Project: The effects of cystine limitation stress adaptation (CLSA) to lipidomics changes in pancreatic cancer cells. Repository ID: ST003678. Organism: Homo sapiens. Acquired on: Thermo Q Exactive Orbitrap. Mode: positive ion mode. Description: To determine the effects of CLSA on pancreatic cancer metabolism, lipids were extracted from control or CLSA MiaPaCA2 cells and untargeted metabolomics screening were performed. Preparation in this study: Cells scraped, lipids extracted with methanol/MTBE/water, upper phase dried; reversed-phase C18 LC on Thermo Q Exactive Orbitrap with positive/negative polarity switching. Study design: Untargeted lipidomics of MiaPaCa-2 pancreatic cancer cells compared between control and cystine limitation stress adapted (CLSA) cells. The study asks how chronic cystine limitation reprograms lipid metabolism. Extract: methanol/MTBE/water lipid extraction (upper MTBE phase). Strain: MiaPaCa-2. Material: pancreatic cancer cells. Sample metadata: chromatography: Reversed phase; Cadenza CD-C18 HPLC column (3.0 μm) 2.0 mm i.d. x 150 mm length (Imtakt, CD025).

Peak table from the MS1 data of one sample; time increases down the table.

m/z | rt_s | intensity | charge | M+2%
360.2382 | 1082 | 1.5e6 | - | -
290.1600 | 1082 | 1.3e6 | - | -
348.2380 | 1082 | 1.3e6 | - | -
390.2490 | 1082 | 1.2e6 | - | -
446.3116 | 1082 | 1.2e6 | - | -
346.2588 | 1082 | 1.1e6 | - | -
320.2069 | 1082 | 1.1e6 | - | -
330.2274 | 1082 | 1.0e6 | - | -
346.2225 | 1082 | 9.3e5 | - | -
719.5707 | 1082 | 8.8e5 | - | -
288.1807 | 1082 | 8.7e5 | - | -
334.2225 | 1082 | 8.2e5 | - | -
804.5521 | 1082 | 8.1e5 | - | -
379.2158 | 1082 | 7.9e5 | - | -
142.1227 | 1082 | 7.9e5 | - | -
358.2590 | 1082 | 7.9e5 | - | -
274.2014 | 1082 | 6.4e5 | - | -
464.3739 | 1082 | 6.4e5 | - | -
218.1388 | 1082 | 6.1e5 | - | -
180.1383 | 1082 | 5.9e5 | - | -
246.1700 | 1082 | 5.9e5 | - | -
400.2695 | 1082 | 5.7e5 | - | -
386.2536 | 1082 | 5.5e5 | - | -
276.1806 | 1082 | 5.4e5 | - | -
159.1937 | 1082 | 5.3e5 | - | -
432.2594 | 1082 | 4.9e5 | - | -
418.2800 | 1086 | 2.4e6 | 1 | -
153.1387 | 1086 | 2.1e6 | - | -
362.2538 | 1086 | 1.7e6 | - | -
169.0860 | 1086 | 1.6e6 | - | -
374.2538 | 1086 | 1.6e6 | - | -
432.2958 | 1086 | 1.4e6 | - | -
278.1599 | 1086 | 1.3e6 | - | -
304.1754 | 1086 | 1.1e6 | - | -
344.2432 | 1086 | 1.1e6 | - | -
332.2432 | 1086 | 1.1e6 | - | -
350.2538 | 1086 | 1.0e6 | - | -
392.2644 | 1086 | 9.8e5 | - | -
476.3220 | 1086 | 8.2e5 | - | -
492.3174 | 1086 | 8.1e5 | - | -
364.2330 | 1086 | 8.1e5 | - | -
420.2960 | 1086 | 7.7e5 | - | -
464.3221 | 1086 | 7.5e5 | - | -
213.2326 | 1086 | 7.4e5 | - | -
316.2120 | 1086 | 7.2e5 | - | -
520.3485 | 1086 | 7.2e5 | - | -
422.2751 | 1086 | 7.0e5 | - | -
304.2120 | 1086 | 6.7e5 | - | -
380.2280 | 1086 | 6.7e5 | - | -
302.1963 | 1086 | 6.5e5 | - | -
266.1598 | 1086 | 6.4e5 | - | -
166.1228 | 1086 | 6.2e5 | - | -
240.2323 | 1086 | 5.7e5 | - | -
430.3169 | 1086 | 5.0e5 | - | -
185.1731 | 1086 | 5.0e5 | - | -
460.3273 | 1086 | 4.8e5 | - | -
244.1908 | 1086 | 3.9e5 | - | -
816.5531 | 1089 | 1.6e6 | - | -
740.5581 | 1089 | 1.2e6 | - | -
336.2016 | 1089 | 1.1e6 | - | -
376.2694 | 1089 | 1.1e6 | - | -
167.1543 | 1089 | 1.0e6 | - | -
169.1700 | 1089 | 8.5e5 | - | -
274.1650 | 1089 | 7.9e5 | - | -
246.1337 | 1089 | 7.0e5 | - | -
450.2702 | 1089 | 5.4e5 | - | -
891.6595 | 1092 | 1.3e6 | - | -
819.6086 | 1092 | 1.3e6 | - | -
846.6011 | 1092 | 1.3e6 | - | -
277.1800 | 1092 | 9.0e5 | - | -
860.6150 | 1095 | 1.8e6 | - | -
830.5674 | 1095 | 1.7e6 | - | -
202.1443 | 1095 | 1.5e6 | - | -
879.5781 | 1097 | 1.5e6 | - | -
748.5262 | 1100 | 2.2e6 | - | -
610.1841 | 1102 | 3.0e6 | - | -
611.1851 | 1102 | 2.7e6 | - | -
189.6407 | 1105 | 1.3e6 | - | -
722.5119 | 1106 | 4.2e6 | 1 | -
816.5907 | 1107 | 3.2e6 | 1 | -
1041.7046 | 1107 | 2.7e6 | 1 | -
732.5007 | 1109 | 5.1e6 | - | -
1024.6781 | 1109 | 3.6e6 | - | -
754.5365 | 1109 | 2.2e6 | - | -
183.3877 | 1109 | 7.3e5 | - | -
183.1368 | 1110 | 3.8e6 | - | -
733.1886 | 1110 | 2.3e6 | - | -
755.5402 | 1110 | 1.9e6 | - | -
754.5740 | 1112 | 4.6e6 | - | -
780.5904 | 1112 | 2.8e6 | - | -
184.0729 | 1113 | 4.1e6 | - | -
678.5432 | 1115 | 4.8e6 | 1 | -
846.6006 | 1115 | 3.0e6 | - | -
742.5739 | 1117 | 3.5e6 | - | -
175.8920 | 1117 | 1.9e6 | - | -
169.0859 | 1119 | 1.8e6 | - | -
680.4809 | 1122 | 4.7e6 | 1 | -
860.6152 | 1124 | 3.8e6 | - | -
156.1383 | 1124 | 1.7e6 | - | -
189.6408 | 1126 | 2.3e6 | - | -
759.2317 | 1126 | 1.9e6 | - | -
859.6899 | 1126 | 1.7e6 | - | -
189.8917 | 1126 | 8.1e5 | - | -
757.8937 | 1128 | 1.6e6 | - | -
780.5513 | 1130 | 2.3e6 | - | -
861.6194 | 1130 | 2.0e6 | - | -
796.5840 | 1132 | 5.7e6 | 1 | -
756.5884 | 1132 | 2.3e6 | - | -
770.5688 | 1132 | 1.7e6 | - | -
661.5283 | 1134 | 3.4e6 | - | -
806.5678 | 1134 | 1.2e6 | - | -
730.5716 | 1137 | 3.2e6 | - | -
705.5625 | 1137 | 1.3e6 | - | -
234.1336 | 1137 | 1.1e6 | - | -
153.1386 | 1137 | 6.4e5 | - | -
804.5538 | 1139 | 1.4e6 | - | -
204.1231 | 1139 | 1.1e6 | - | -
462.3064 | 1139 | 4.9e5 | - | -
524.5041 | 1141 | 5.6e6 | - | -
736.5853 | 1141 | 4.6e6 | 1 | -
886.6323 | 1141 | 3.2e6 | 1 | -
738.5433 | 1141 | 1.1e6 | - | -
262.1650 | 1141 | 1.1e6 | - | -
248.1493 | 1141 | 1.1e6 | - | -
327.0081 | 1141 | 4.1e5 | - | -
170.1540 | 1144 | 1.9e6 | - | -
278.1600 | 1144 | 1.1e6 | - | -
522.5977 | 1147 | 5.5e6 | - | -
848.6166 | 1147 | 4.3e6 | 1 | -
778.5376 | 1147 | 3.7e6 | 1 | -
523.6010 | 1147 | 3.1e6 | - | -
717.5914 | 1147 | 2.6e6 | - | -
334.1861 | 1147 | 2.5e6 | - | -
378.2122 | 1147 | 2.5e6 | - | -
863.5640 | 1147 | 1.4e6 | - | -
318.1913 | 1147 | 1.3e6 | - | -
290.1599 | 1147 | 1.3e6 | - | -
329.0052 | 1147 | 5.0e5 | - | -
362.2173 | 1149 | 1.9e6 | - | -
306.1911 | 1149 | 6.4e5 | - | -
1320.6363 | 1151 | 4.7e6 | - | -
530.4783 | 1152 | 4.6e6 | 1 | -
556.4938 | 1152 | 4.3e6 | - | -
930.6066 | 1152 | 3.0e6 | 1 | -
582.5099 | 1152 | 2.9e6 | - | -
887.5642 | 1152 | 1.9e6 | - | -
864.6404 | 1155 | 2.0e6 | - | -
828.5598 | 1160 | 2.7e6 | - | -
806.6052 | 1160 | 2.0e6 | - | -
577.5183 | 1162 | 2.8e6 | - | -
812.5442 | 1164 | 3.6e6 | - | -
192.1459 | 1164 | 1.7e6 | - | -
766.5332 | 1165 | 3.4e6 | - | -
736.5126 | 1167 | 2.4e6 | - | -
770.5627 | 1168 | 1.9e6 | - | -
608.5248 | 1170 | 1.7e6 | - | -
234.1336 | 1170 | 1.3e6 | - | -
306.1911 | 1170 | 1.2e6 | - | -
684.2032 | 1172 | 4.4e6 | 1 | -
740.5452 | 1172 | 3.2e6 | - | -
184.0729 | 1172 | 1.4e6 | - | -
179.6421 | 1172 | 8.6e5 | - | -
780.5868 | 1174 | 3.5e6 | 1 | -
718.5242 | 1174 | 1.2e6 | - | -
746.5125 | 1174 | 1.2e6 | - | -
702.5880 | 1177 | 3.1e6 | - | -
279.1591 | 1177 | 1.5e6 | - | -
221.1173 | 1177 | 1.4e6 | - | -
156.1383 | 1177 | 9.3e5 | - | -
169.1700 | 1177 | 5.2e5 | - | -
700.5280 | 1179 | 2.5e6 | - | -
733.5555 | 1179 | 1.7e6 | - | -
392.2878 | 1179 | 1.2e6 | - | -
197.2013 | 1179 | 1.0e6 | - | -
278.1600 | 1179 | 9.8e5 | - | -
462.3063 | 1179 | 9.4e5 | - | -
730.5737 | 1182 | 3.5e6 | 1 | -
780.5532 | 1182 | 3.5e6 | 1 | 28
172.2060 | 1182 | 3.4e6 | - | -
846.6371 | 1182 | 2.4e6 | - | -
198.1853 | 1182 | 2.1e6 | - | -
318.1910 | 1182 | 1.7e6 | - | -
322.1862 | 1182 | 1.7e6 | - | -
153.1387 | 1182 | 1.5e6 | - | -
290.1599 | 1182 | 1.4e6 | - | -
204.1232 | 1182 | 1.2e6 | - | -
217.1072 | 1182 | 1.0e6 | - | -
452.2495 | 1182 | 1.0e6 | - | -
418.2802 | 1182 | 9.2e5 | - | -
192.1383 | 1182 | 8.7e5 | - | -
380.2281 | 1182 | 7.9e5 | - | -
376.2331 | 1182 | 7.3e5 | - | -
277.1798 | 1182 | 7.2e5 | - | -
304.1755 | 1182 | 7.2e5 | - | -
144.1748 | 1185 | 4.2e6 | - | -
378.2123 | 1185 | 2.7e6 | 1 | -
170.1540 | 1185 | 2.0e6 | - | -
184.1696 | 1185 | 1.8e6 | - | -
336.2018 | 1185 | 9.9e5 | - | -
295.2101 | 1185 | 9.5e5 | - | -
248.1494 | 1185 | 9.3e5 | - | -
232.1544 | 1185 | 8.8e5 | - | -
226.2166 | 1185 | 7.7e5 | - | -
408.2232 | 1185 | 7.3e5 | - | -
188.1282 | 1185 | 7.3e5 | - | -
436.2539 | 1185 | 7.0e5 | - | -
818.5695 | 1189 | 4.2e6 | - | -
764.5598 | 1189 | 2.8e6 | 1 | -
158.1904 | 1189 | 2.4e6 | - | -
766.5720 | 1189 | 2.2e6 | - | -
634.5404 | 1189 | 1.5e6 | - | -
212.2010 | 1189 | 1.3e6 | - | -
171.1492 | 1189 | 1.3e6 | - | -
419.3158 | 1189 | 8.9e5 | - | -
209.2013 | 1189 | 5.0e5 | - | -
702.5436 | 1190 | 3.7e6 | 1 | -
808.6202 | 1190 | 3.1e6 | 1 | -
853.6795 | 1190 | 1.0e6 | - | -
774.5400 | 1192 | 1.1e6 | - | -
639.6399 | 1194 | 5.1e6 | - | -
706.5741 | 1194 | 4.5e6 | 1 | -
762.5458 | 1194 | 2.5e6 | - | -
756.5908 | 1194 | 1.8e6 | - | -
1324.1141 | 1197 | 5.0e6 | 1 | -
808.5830 | 1197 | 2.8e6 | - | -
196.6484 | 1199 | 3.1e6 | - | -
196.8996 | 1199 | 8.4e5 | - | -
733.5929 | 1199 | 7.5e5 | - | -
906.6057 | 1201 | 3.3e6 | 1 | -
787.3104 | 1201 | 2.2e6 | - | -
768.5540 | 1203 | 4.8e6 | 1 | -
700.5280 | 1204 | 2.2e6 | - | -
676.5277 | 1206 | 2.9e6 | - | -
190.1446 | 1208 | 5.0e6 | - | -
771.5755 | 1208 | 2.4e6 | - | -
761.2551 | 1209 | 4.3e6 | 1 | -
704.5593 | 1209 | 3.6e6 | - | -
759.8997 | 1209 | 2.9e6 | - | -
814.5594 | 1209 | 2.4e6 | - | -
861.7054 | 1209 | 2.0e6 | - | -
190.3956 | 1209 | 1.8e6 | - | -
782.5673 | 1211 | 2.9e6 | 1 | -
692.5227 | 1212 | 9.4e5 | - | -
329.0048 | 1212 | 6.7e5 | - | -
734.5150 | 1215 | 5.2e6 | - | -
818.6072 | 1215 | 2.6e6 | - | -
184.0728 | 1215 | 2.3e6 | - | -
764.5601 | 1215 | 2.1e6 | - | -
759.5757 | 1215 | 1.0e6 | - | -
794.6060 | 1217 | 5.4e6 | 1 | -
782.6059 | 1217 | 5.4e6 | - | -
776.5431 | 1217 | 3.2e6 | - | -
183.6406 | 1217 | 3.1e6 | - | -
932.6222 | 1220 | 5.8e6 | 1 | -
740.5570 | 1220 | 4.1e6 | 1 | -
756.5514 | 1220 | 2.3e6 | - | -
766.5739 | 1223 | 3.6e6 | - | -
772.5840 | 1223 | 2.9e6 | - | -
824.6146 | 1223 | 1.8e6 | - | -
738.5434 | 1225 | 5.1e6 | - | -
845.6738 | 1225 | 2.8e6 | - | -
766.5361 | 1225 | 1.8e6 | - | -
906.6064 | 1231 | 3.8e6 | 1 | -
869.6734 | 1231 | 1.5e6 | - | -
295.2099 | 1231 | 1.3e6 | - | -
757.6219 | 1234 | 2.6e6 | - | -
862.6321 | 1234 | 1.2e6 | - | -
846.6774 | 1234 | 9.8e5 | - | -
234.1337 | 1234 | 9.6e5 | - | -
436.2544 | 1234 | 5.2e5 | - | -
848.6524 | 1235 | 3.2e6 | 1 | -
774.6382 | 1235 | 5.5e5 | - | -
819.6581 | 1238 | 3.1e6 | 1 | -
740.5205 | 1238 | 2.4e6 | 1 | -
318.1911 | 1238 | 1.8e6 | - | -
577.5196 | 1238 | 1.3e6 | - | -
217.1072 | 1238 | 1.1e6 | - | -
304.1757 | 1238 | 9.8e5 | - | -
183.1856 | 1238 | 7.3e5 | - | -
836.6159 | 1241 | 2.8e6 | - | -
686.5722 | 1241 | 2.0e6 | - | -
908.6219 | 1241 | 1.4e6 | - | -
850.6316 | 1241 | 1.3e6 | - | -
791.6264 | 1241 | 9.3e5 | 1 | -
232.1544 | 1241 | 8.6e5 | - | -
408.2231 | 1241 | 8.2e5 | - | -
376.2332 | 1241 | 4.0e5 | - | -
732.5886 | 1243 | 5.4e6 | - | -
550.6284 | 1243 | 4.9e6 | 1 | -
766.5744 | 1243 | 4.6e6 | 1 | -
279.1592 | 1243 | 1.5e6 | - | -
462.3062 | 1243 | 1.0e6 | - | -
716.5588 | 1243 | 1.0e6 | - | -
744.6480 | 1243 | 7.0e5 | - | -
419.3156 | 1243 | 6.8e5 | - | -
194.1541 | 1243 | 6.5e5 | - | -
141.1386 | 1243 | 6.5e5 | - | -
402.2853 | 1243 | 4.1e5 | - | -
446.3119 | 1243 | 3.9e5 | - | -
290.1599 | 1246 | 1.7e6 | - | -
782.5690 | 1246 | 1.5e6 | 1 | -
804.5897 | 1246 | 1.2e6 | - | -
420.2594 | 1246 | 7.7e5 | - | -
390.2852 | 1246 | 4.1e5 | - | -
166.1228 | 1246 | 3.7e5 | - | -
816.5751 | 1248 | 3.4e6 | 1 | -
320.2070 | 1248 | 4.7e5 | - | -
240.2323 | 1248 | 4.4e5 | - | -
183.1016 | 1248 | 3.8e5 | - | -
170.1540 | 1251 | 2.9e6 | - | -
690.5424 | 1251 | 2.7e6 | - | -
694.6349 | 1251 | 2.2e6 | 1 | -
652.5880 | 1251 | 1.1e6 | - | -
167.1543 | 1251 | 8.4e5 | - | -
209.2013 | 1251 | 8.3e5 | - | -
260.1493 | 1251 | 7.6e5 | - | -
339.2890 | 1251 | 7.5e5 | - | -
266.1598 | 1251 | 3.7e5 | - | -
1376.6975 | 1253 | 5.5e6 | - | -
781.4592 | 1253 | 3.3e6 | 1 | -
378.2123 | 1253 | 3.1e6 | - | -
726.5439 | 1253 | 2.6e6 | - | -
153.1387 | 1253 | 1.8e6 | - | -
824.6129 | 1253 | 1.8e6 | - | -
322.1861 | 1253 | 1.5e6 | - | -
848.6519 | 1253 | 1.5e6 | - | -
605.5501 | 1253 | 1.1e6 | - | -
797.5885 | 1253 | 1.1e6 | - | -
226.2165 | 1253 | 8.3e5 | - | -
193.6488 | 1253 | 8.0e5 | - | -
666.6036 | 1253 | 4.9e5 | - | -
739.4127 | 1256 | 1.6e6 | - | -
888.6479 | 1256 | 1.5e6 | - | -
392.2280 | 1256 | 9.5e5 | - | -
288.1810 | 1256 | 9.1e5 | - | -
302.1964 | 1256 | 3.4e5 | - | -
390.2487 | 1256 | 3.3e5 | - | -
668.6193 | 1259 | 5.9e6 | 1 | -
626.5722 | 1259 | 2.4e6 | - | -
640.5876 | 1259 | 2.0e6 | - | -
313.2728 | 1259 | 1.7e6 | - | -
890.6623 | 1259 | 1.5e6 | 1 | -
549.4864 | 1259 | 1.2e6 | - | -
274.1649 | 1259 | 1.0e6 | - | -
418.2800 | 1259 | 9.6e5 | - | -
311.2576 | 1259 | 9.5e5 | - | -
771.6401 | 1259 | 8.5e5 | - | -
826.6319 | 1261 | 5.3e6 | 1 | -
856.5908 | 1261 | 4.4e6 | 1 | -
642.6033 | 1261 | 2.4e6 | - | -
810.6356 | 1261 | 2.4e6 | - | -
192.1384 | 1261 | 1.0e6 | - | -
908.6219 | 1263 | 3.2e6 | 1 | -
784.6208 | 1265 | 4.6e6 | 1 | -
732.5543 | 1265 | 3.4e6 | - | -
316.1758 | 1267 | 3.9e5 | - | -
733.6220 | 1268 | 5.3e6 | - | -
746.6614 | 1268 | 4.0e6 | - | -
822.6003 | 1268 | 3.4e6 | 1 | -
747.2686 | 1268 | 1.9e6 | - | -
764.5438 | 1271 | 4.8e6 | - | -
768.5875 | 1271 | 4.6e6 | 1 | -
781.5935 | 1271 | 4.5e6 | - | -
186.6498 | 1271 | 2.6e6 | - | -
833.7114 | 1271 | 9.9e5 | - | -
420.3321 | 1271 | 6.1e5 | - | -
746.5354 | 1273 | 5.4e6 | - | -
847.7259 | 1273 | 1.6e6 | - | -
184.0731 | 1273 | 1.4e6 | - | -
186.9009 | 1273 | 9.0e5 | - | -
721.5275 | 1281 | 3.4e6 | - | -
180.1460 | 1281 | 2.8e6 | - | -
721.5403 | 1281 | 2.0e6 | - | -
721.6469 | 1281 | 1.9e6 | - | -
821.7106 | 1281 | 1.8e6 | - | -
732.0821 | 1281 | 1.3e6 | - | -
180.3969 | 1281 | 6.6e5 | - | -
758.6057 | 1283 | 3.3e6 | 1 | -
745.6223 | 1283 | 2.3e6 | - | -
852.6475 | 1283 | 1.0e6 | - | -
864.6478 | 1285 | 5.4e6 | 1 | 11
812.6158 | 1285 | 5.2e6 | 1 | -
803.6639 | 1285 | 1.3e6 | - | -
144.1747 | 1288 | 5.0e6 | - | -
810.6368 | 1288 | 3.2e6 | - | -
662.5721 | 1288 | 2.0e6 | - | -
306.1912 | 1288 | 1.2e6 | - | -
462.3063 | 1288 | 1.1e6 | - | -
374.2540 | 1288 | 9.9e5 | - | -
404.2642 | 1288 | 9.2e5 | - | -
362.2536 | 1288 | 9.0e5 | - | -
432.2958 | 1288 | 7.6e5 | - | -
378.2487 | 1288 | 6.1e5 | - | -
848.6526 | 1292 | 2.3e6 | - | -
890.6634 | 1292 | 1.6e6 | 1 | -
418.2799 | 1292 | 1.3e6 | - | -
572.5250 | 1292 | 1.2e6 | - | -
392.2279 | 1292 | 1.0e6 | - | -
446.3114 | 1292 | 9.8e5 | - | -
794.6042 | 1292 | 9.2e5 | - | -
